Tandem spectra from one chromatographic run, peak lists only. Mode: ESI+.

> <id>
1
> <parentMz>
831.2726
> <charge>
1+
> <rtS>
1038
391.2997 (32)
474.2763 (22)
630.3185 (38)
647.5134 (24)
672.5684 (21)
716.2742 (17)
742.9214 (23)
750.0200 (19)
771.4733 (100)
772.4352 (39)
774.1392 (19)
789.1262 (24)
805.2875 (27)
813.6729 (56)

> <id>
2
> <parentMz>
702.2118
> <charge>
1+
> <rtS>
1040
183.9625 (23)
503.2563 (7)
579.0710 (13)
593.7682 (7)
595.0464 (100)
617.0674 (8)
618.0953 (6)
627.4070 (7)
651.1736 (13)
667.1338 (31)
683.7900 (14)
684.7156 (27)
685.4553 (34)
686.4255 (6)

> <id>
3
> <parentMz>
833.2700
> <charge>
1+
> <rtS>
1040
184.1443 (41)
355.1393 (46)
503.1043 (52)
697.7560 (100)
699.3419 (58)
745.5440 (59)
748.2425 (100)
755.1006 (54)
775.4112 (80)
796.6425 (46)
797.6623 (51)
810.4412 (41)
815.3696 (72)
816.4746 (69)

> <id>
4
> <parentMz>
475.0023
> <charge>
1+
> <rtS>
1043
99.0985 (34)
113.1513 (14)
141.0958 (29)
155.1487 (27)
289.1392 (65)
303.1389 (30)
307.1575 (33)
317.1621 (50)
321.1679 (16)
335.1590 (23)
419.3030 (13)
457.5585 (21)
458.9583 (100)
460.0704 (55)

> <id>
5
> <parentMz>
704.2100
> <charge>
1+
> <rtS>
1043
184.1663 (42)
297.3291 (12)
343.0171 (13)
546.0814 (12)
565.1844 (28)
595.3885 (12)
596.4270 (18)
597.2864 (100)
653.2418 (27)
669.1702 (64)
685.6514 (16)
686.5024 (27)
687.4116 (33)
694.9717 (15)

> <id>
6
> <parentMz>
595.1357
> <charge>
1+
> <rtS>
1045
112.1054 (26)
237.0745 (27)
241.0801 (25)
299.9730 (28)
357.0358 (29)
400.9820 (31)
402.9834 (100)
417.0474 (26)
420.9827 (32)
469.9563 (27)
517.8359 (25)
567.9050 (29)

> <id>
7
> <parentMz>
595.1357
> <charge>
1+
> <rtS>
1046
340.8629 (4)
401.0914 (13)
403.0286 (6)
475.0703 (44)
490.1867 (8)
491.1735 (13)
492.1926 (4)
508.1161 (4)
535.0792 (6)
537.2875 (6)
563.0643 (100)
577.4462 (9)
579.1326 (33)
586.0647 (4)

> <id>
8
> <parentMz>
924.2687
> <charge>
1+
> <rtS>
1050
147.0654 (6)
149.0446 (13)
221.0842 (9)
223.0635 (13)
225.0431 (10)
266.9987 (25)
281.0508 (34)
285.0092 (24)
299.0614 (17)
341.0173 (54)
355.0697 (100)
359.0282 (25)
371.1006 (5)
429.0880 (12)

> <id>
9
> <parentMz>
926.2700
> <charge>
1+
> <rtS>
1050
149.0450 (19)
223.0638 (15)
266.9986 (38)
268.9969 (16)
281.0506 (44)
285.0092 (36)
299.0619 (21)
341.0170 (59)
342.0172 (20)
343.0157 (37)
355.0697 (100)
356.0697 (52)
357.0673 (61)
359.0282 (26)

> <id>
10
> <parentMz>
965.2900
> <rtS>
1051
447.1080 (25)
694.3884 (32)
740.5909 (53)
741.7340 (45)
756.1748 (35)
825.8943 (65)
853.4478 (52)
871.2135 (33)
879.4979 (100)
880.3183 (31)
881.8381 (35)
883.4324 (48)
904.7886 (56)
947.6417 (90)

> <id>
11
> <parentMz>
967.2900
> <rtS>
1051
355.9659 (29)
449.0212 (23)
523.1595 (23)
541.0406 (14)
619.4419 (17)
740.3635 (27)
820.5493 (22)
825.5588 (14)
850.5894 (18)
882.3798 (100)
884.2198 (12)
886.6265 (16)
907.3853 (33)
930.2953 (22)

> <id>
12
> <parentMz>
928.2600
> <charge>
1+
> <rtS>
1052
355.0845 (15)
356.0848 (11)
357.0783 (16)
358.0916 (7)
372.1302 (7)
373.0832 (11)
429.1184 (11)
430.1277 (14)
431.0972 (31)
432.1110 (17)
433.0430 (12)
447.1714 (7)
892.2197 (25)
893.2133 (100)

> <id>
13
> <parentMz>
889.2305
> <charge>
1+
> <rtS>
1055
280.9741 (4)
341.0891 (12)
354.2261 (6)
355.0526 (49)
358.9943 (7)
429.1070 (100)
502.9741 (5)
740.6619 (14)
741.5613 (6)
804.6111 (66)
828.7653 (6)
870.7451 (5)
871.7582 (5)
872.8106 (10)

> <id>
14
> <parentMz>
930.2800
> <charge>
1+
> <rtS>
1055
894.3549 (31)
895.1576 (100)

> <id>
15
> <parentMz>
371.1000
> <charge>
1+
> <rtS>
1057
149.0447 (9)
266.9988 (100)
268.9773 (6)
281.0509 (16)
285.0095 (99)
299.0616 (10)
339.0384 (4)
355.0699 (58)

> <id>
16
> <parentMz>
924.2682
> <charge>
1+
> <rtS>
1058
149.0443 (13)
221.0850 (7)
223.0633 (13)
225.0425 (6)
266.9985 (26)
281.0503 (29)
285.0090 (25)
299.0605 (12)
341.0169 (51)
355.0694 (100)
359.0282 (26)
371.0993 (4)
415.0344 (5)
429.0885 (10)

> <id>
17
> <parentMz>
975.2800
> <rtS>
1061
855.5920 (17)
856.8911 (27)
858.0632 (17)
876.4943 (17)
889.3969 (50)
890.2973 (100)
915.6587 (40)
916.9056 (36)
924.1974 (21)
937.3241 (17)
939.4600 (27)
949.3626 (32)
957.6252 (73)
963.0963 (22)

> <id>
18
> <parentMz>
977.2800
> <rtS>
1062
711.4796 (42)
757.7340 (29)
857.6946 (30)
859.2320 (30)
891.3898 (48)
892.5386 (34)
893.2343 (36)
916.1959 (49)
917.5284 (100)
918.6478 (48)
919.5326 (46)
940.8433 (36)
941.5145 (30)
959.2869 (54)

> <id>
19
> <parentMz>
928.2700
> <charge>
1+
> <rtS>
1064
355.0664 (10)
356.0923 (11)
357.1196 (15)
358.1475 (6)
371.1014 (8)
373.1045 (7)
429.0615 (13)
430.0788 (16)
431.0763 (33)
432.1191 (11)
432.9639 (14)
447.0226 (8)
892.0504 (21)
893.1153 (100)

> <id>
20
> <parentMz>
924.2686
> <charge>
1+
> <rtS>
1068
223.0626 (15)
225.0430 (9)
266.9980 (21)
281.0501 (28)
285.0088 (23)
299.0615 (9)
341.0172 (49)
355.0695 (100)
359.0277 (28)
429.0873 (13)
456.3059 (7)
506.9588 (6)
636.4541 (7)
637.4491 (10)

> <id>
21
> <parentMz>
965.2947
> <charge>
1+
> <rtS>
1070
877.0510 (34)
877.9779 (20)
879.7481 (100)
880.6545 (28)
892.6300 (23)
904.1222 (31)
905.0368 (21)
905.8904 (28)
906.9849 (93)
928.7126 (37)
929.6161 (26)
946.6454 (36)
947.7761 (65)
948.7224 (18)

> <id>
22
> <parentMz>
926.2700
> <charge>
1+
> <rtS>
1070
355.0393 (27)
356.0496 (14)
357.1616 (13)
371.0018 (10)
372.1713 (8)
429.0051 (29)
430.0515 (27)
431.0479 (35)
445.0724 (7)
446.0687 (7)
505.1442 (10)
653.2313 (7)
890.3278 (28)
891.1731 (100)

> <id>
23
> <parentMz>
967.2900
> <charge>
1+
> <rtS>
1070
573.3837 (53)
779.4958 (33)
851.4897 (84)
881.7470 (35)
882.6180 (69)
883.3937 (41)
907.6185 (52)
908.8316 (47)
924.2125 (35)
929.5622 (39)
940.1889 (100)
945.3011 (32)
949.9183 (54)
952.6435 (44)

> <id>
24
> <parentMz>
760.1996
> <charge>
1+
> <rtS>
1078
149.0446 (4)
207.0322 (8)
223.0635 (45)
225.0428 (13)
266.9987 (17)
281.0509 (52)
285.0094 (21)
297.0818 (4)
299.0615 (24)
341.0174 (19)
355.0698 (100)
359.0282 (9)
371.1007 (5)
429.0881 (11)

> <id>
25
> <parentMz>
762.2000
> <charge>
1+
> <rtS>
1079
223.0634 (69)
224.0636 (17)
225.0501 (20)
266.9988 (24)
281.0509 (69)
282.0509 (28)
283.0481 (34)
285.0094 (29)
299.0609 (31)
301.0587 (15)
341.0169 (18)
355.0697 (100)
356.0701 (51)
357.0673 (83)

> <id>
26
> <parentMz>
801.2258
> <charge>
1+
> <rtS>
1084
682.5861 (24)
685.5126 (29)
695.4125 (28)
713.1871 (26)
715.8281 (49)
716.5457 (26)
738.4374 (44)
740.6867 (39)
741.5383 (100)
742.4918 (87)
743.4257 (39)
765.3367 (47)
782.5002 (41)
783.4645 (91)

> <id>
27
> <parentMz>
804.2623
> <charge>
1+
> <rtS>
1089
280.9938 (18)
299.0589 (3)
355.0555 (13)
371.1140 (12)
429.0190 (34)
444.9883 (13)
503.0441 (76)
519.1301 (10)
725.1253 (5)
739.4503 (6)
741.0240 (100)
744.4957 (11)
745.4405 (16)
769.1007 (5)

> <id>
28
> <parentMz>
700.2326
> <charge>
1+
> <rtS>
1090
149.0446 (6)
207.0320 (4)
221.0843 (3)
223.0635 (19)
225.0430 (6)
266.9987 (17)
281.0509 (35)
285.0093 (20)
299.0615 (16)
341.0174 (33)
355.0698 (100)
359.0282 (16)
371.0999 (5)
429.0883 (9)

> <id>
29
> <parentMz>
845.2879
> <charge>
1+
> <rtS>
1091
146.9815 (9)
162.9561 (14)
238.7549 (5)
264.2682 (50)
265.2709 (8)
282.2799 (5)
350.6965 (5)
367.1970 (8)
542.4898 (100)
623.9852 (5)
666.4822 (88)
719.8859 (5)
725.5557 (7)
736.3026 (5)

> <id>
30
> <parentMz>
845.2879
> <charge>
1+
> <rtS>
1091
264.2327 (7)
502.5087 (7)
503.3914 (2)
504.5969 (2)
520.4836 (8)
521.4178 (6)
662.5132 (2)
725.5445 (100)
726.6923 (4)
727.5225 (2)
757.0318 (6)
785.4214 (64)
786.4722 (48)
828.6939 (6)

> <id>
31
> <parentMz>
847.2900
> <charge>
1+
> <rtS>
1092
520.7905 (13)
521.4222 (22)
663.6563 (7)
725.6459 (24)
726.6185 (100)
727.7213 (73)
728.5876 (12)
784.5484 (7)
787.4926 (91)
788.5660 (68)
811.4512 (17)
828.5925 (7)
829.6626 (7)
833.8782 (18)

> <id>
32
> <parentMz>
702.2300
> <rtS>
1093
223.0635 (23)
281.0506 (26)
282.0514 (11)
283.0480 (16)
299.0597 (11)
341.0169 (20)
343.0148 (22)
355.0695 (84)
356.0699 (44)
357.0671 (100)
361.0257 (11)
371.1005 (11)
373.0994 (15)
431.0863 (21)

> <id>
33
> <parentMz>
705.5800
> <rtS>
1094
184.0732 (100)
185.0767 (25)
186.0775 (9)

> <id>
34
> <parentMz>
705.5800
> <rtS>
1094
184.0596 (100)
185.0465 (24)
186.0457 (9)
686.5875 (5)
687.6157 (13)

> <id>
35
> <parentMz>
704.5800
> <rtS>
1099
183.9962 (100)
185.0330 (11)
685.5770 (4)
686.5802 (11)

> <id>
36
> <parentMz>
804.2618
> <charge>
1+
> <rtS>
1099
104.1065 (15)
146.9818 (33)
184.0734 (20)
280.2636 (18)
285.0157 (52)
444.2186 (94)
445.2259 (21)
502.4981 (71)
503.2908 (22)
520.5078 (89)
621.4860 (57)
652.4322 (25)
682.4465 (88)
745.4437 (100)

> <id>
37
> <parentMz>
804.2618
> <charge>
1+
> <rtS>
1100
281.0892 (8)
355.0541 (6)
371.0399 (7)
429.1068 (15)
503.0469 (37)
520.4780 (7)
621.5061 (5)
682.4948 (17)
741.1364 (31)
744.5132 (12)
745.4535 (100)
785.5549 (11)
786.4955 (15)
787.5591 (5)

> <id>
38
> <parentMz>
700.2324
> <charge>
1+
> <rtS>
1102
147.0660 (3)
149.0452 (5)
207.0330 (4)
223.0634 (19)
225.0424 (5)
266.9988 (18)
281.0510 (33)
285.0092 (21)
299.0615 (17)
341.0172 (27)
355.0697 (100)
359.0280 (16)
371.0999 (7)
429.0884 (8)

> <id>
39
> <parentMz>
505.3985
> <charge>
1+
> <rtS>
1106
283.0846 (24)
417.2197 (11)
421.1353 (11)
430.4442 (10)
444.9550 (14)
447.2837 (21)
469.3373 (8)
471.7396 (9)
473.4653 (11)
487.4041 (74)
488.2907 (43)
489.1227 (12)
497.0740 (62)
505.3917 (100)

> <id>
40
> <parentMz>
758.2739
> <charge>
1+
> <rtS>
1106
149.0448 (11)
184.0732 (32)
207.0323 (7)
221.0843 (11)
223.0635 (15)
225.0428 (10)
266.9987 (18)
281.0510 (29)
285.0095 (21)
299.0614 (12)
341.0174 (70)
355.0699 (100)
359.0283 (34)
429.0882 (20)

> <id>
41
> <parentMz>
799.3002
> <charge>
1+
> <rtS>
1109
514.3347 (46)
520.3939 (40)
547.5312 (52)
683.0251 (34)
714.3277 (69)
738.5797 (39)
739.5836 (100)
740.6315 (61)
741.5740 (92)
763.4339 (63)
769.7462 (74)
780.3971 (39)
781.1801 (34)
790.0510 (45)

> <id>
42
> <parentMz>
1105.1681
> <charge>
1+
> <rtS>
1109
754.5934 (6)
849.9077 (7)
966.9790 (33)
999.0770 (7)
1021.1128 (9)
1023.7078 (8)
1046.3479 (7)
1048.5048 (9)
1055.1006 (71)
1069.8264 (22)
1071.0626 (100)
1086.9694 (6)
1087.9811 (9)
1088.9644 (9)

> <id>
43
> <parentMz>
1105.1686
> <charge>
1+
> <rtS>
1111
754.5875 (4)
755.4361 (4)
756.4225 (5)
952.0602 (8)
966.0098 (27)
981.9938 (10)
997.1688 (5)
998.0971 (9)
1020.5195 (7)
1045.5015 (5)
1054.0238 (82)
1069.4712 (13)
1070.1267 (100)
1087.2965 (5)

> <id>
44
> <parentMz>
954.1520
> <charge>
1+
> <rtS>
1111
147.0655 (31)
149.0446 (56)
221.0840 (27)
281.0508 (22)
326.9654 (12)
341.0173 (12)
400.9839 (31)
460.9510 (37)
534.9694 (34)
594.9362 (55)
654.9031 (41)
668.9550 (17)
728.9220 (100)
742.9738 (22)

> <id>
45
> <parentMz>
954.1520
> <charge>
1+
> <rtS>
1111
816.9974 (10)
831.0437 (9)
905.0189 (100)
919.1026 (4)
920.9965 (24)
936.9437 (7)

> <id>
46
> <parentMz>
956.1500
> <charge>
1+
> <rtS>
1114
819.0072 (9)
832.1597 (4)
833.0788 (18)
849.0459 (9)
851.0859 (2)
906.2467 (8)
907.0586 (100)
921.0936 (21)
922.9762 (26)
938.4462 (3)
939.1415 (12)

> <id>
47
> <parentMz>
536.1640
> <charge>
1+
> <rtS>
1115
147.0657 (19)
149.0448 (36)
167.0553 (3)
221.0844 (13)
223.0636 (9)
239.0950 (3)
281.0511 (100)
299.0618 (45)
326.9659 (13)
341.0177 (17)
344.9765 (11)
355.0701 (3)
359.0285 (8)
415.0368 (47)

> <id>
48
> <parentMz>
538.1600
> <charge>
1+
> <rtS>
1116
147.0656 (29)
149.0447 (56)
151.0414 (16)
221.0842 (15)
281.0510 (86)
282.0515 (40)
283.0482 (100)
299.0614 (38)
300.0618 (20)
301.0590 (45)
328.9628 (18)
343.0150 (18)
346.9739 (13)
417.0347 (76)

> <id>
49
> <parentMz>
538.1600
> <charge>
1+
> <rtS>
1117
281.0769 (9)
282.0778 (6)
283.0513 (11)
299.0718 (2)
301.0295 (2)
504.1516 (7)
505.1104 (39)
520.1862 (19)
521.1228 (100)
521.8602 (3)

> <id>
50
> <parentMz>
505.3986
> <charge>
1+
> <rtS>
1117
147.0654 (46)
149.0448 (100)
149.0622 (14)
151.0415 (28)
221.0840 (24)
281.0510 (67)
282.0519 (24)
283.0480 (73)
299.0616 (28)
301.0585 (30)
328.9626 (38)
343.0159 (25)
346.9737 (30)
417.0351 (61)

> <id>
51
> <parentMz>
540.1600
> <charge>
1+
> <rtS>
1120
147.0655 (21)
149.0446 (44)
149.0621 (16)
151.0414 (29)
281.0509 (27)
282.0515 (28)
283.0480 (100)
284.0485 (34)
285.0448 (38)
301.0587 (46)
303.0566 (16)
417.0352 (21)
418.0343 (19)
419.0319 (61)

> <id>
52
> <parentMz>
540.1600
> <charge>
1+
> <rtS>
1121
281.0788 (2)
282.0477 (3)
283.0414 (11)
284.0407 (3)
285.0314 (5)
301.0270 (2)
506.1788 (3)
507.0779 (42)
522.3906 (9)
523.1140 (100)

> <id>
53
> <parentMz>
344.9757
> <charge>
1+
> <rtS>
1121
241.2597 (7)
270.9459 (5)
276.2863 (2)
285.3545 (9)
286.9369 (4)
296.3229 (5)
302.7655 (3)
327.2653 (100)
328.0497 (13)
329.1700 (8)

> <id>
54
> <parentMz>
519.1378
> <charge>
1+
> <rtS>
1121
147.0655 (24)
149.0447 (44)
167.0546 (5)
221.0839 (11)
223.0639 (6)
225.0424 (4)
239.0955 (3)
281.0508 (100)
299.0615 (43)
326.9650 (19)
341.0179 (13)
344.9763 (20)
359.0301 (8)
415.0353 (18)

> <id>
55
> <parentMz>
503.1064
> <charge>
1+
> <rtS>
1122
147.0656 (44)
149.0447 (84)
167.0553 (7)
221.0842 (28)
239.0948 (6)
281.0510 (100)
299.0616 (46)
326.9658 (36)
341.0175 (25)
344.9763 (30)
359.0283 (12)
399.0052 (2)
415.0365 (53)

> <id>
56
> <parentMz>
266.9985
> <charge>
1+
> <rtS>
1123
141.1107 (100)
232.1262 (82)
250.1353 (87)

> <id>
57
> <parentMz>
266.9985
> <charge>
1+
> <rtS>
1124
123.0599 (12)
169.1423 (44)
176.1176 (74)
177.0520 (9)
179.1142 (10)
193.1387 (93)
195.2038 (25)
211.1580 (26)
241.0287 (14)
244.2217 (11)
248.2815 (12)
249.2881 (100)
251.0137 (10)
252.0088 (21)

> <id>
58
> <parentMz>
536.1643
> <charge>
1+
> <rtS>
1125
147.0655 (19)
149.0447 (35)
167.0553 (3)
221.0841 (13)
223.0634 (9)
239.0945 (3)
281.0508 (100)
299.0615 (45)
326.9657 (13)
341.0174 (15)
344.9762 (11)
359.0285 (8)
415.0365 (42)
503.1076 (2)

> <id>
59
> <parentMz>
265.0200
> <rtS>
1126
109.1316 (14)
149.1250 (25)
150.0015 (9)
164.1011 (9)
177.1899 (13)
205.1320 (14)
206.2577 (33)
207.1440 (12)
229.2687 (18)
246.2520 (12)
247.2838 (100)
248.2127 (15)
249.0312 (9)
249.9150 (8)

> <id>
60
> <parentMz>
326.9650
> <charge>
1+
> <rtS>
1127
112.9555 (24)
151.1885 (61)
172.8711 (13)
184.1872 (26)
209.2083 (35)
211.2556 (98)
221.1234 (64)
251.1144 (90)
268.0035 (24)
268.7478 (21)
271.3184 (14)
295.2085 (24)
308.0371 (16)
309.3515 (100)

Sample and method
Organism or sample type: Homo sapiens
Acquired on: LTQ Velos ETD
Clinical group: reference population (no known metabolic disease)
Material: cerebrospinal fluid
Method: lipidomics LC-MS/MS positive mode
Project: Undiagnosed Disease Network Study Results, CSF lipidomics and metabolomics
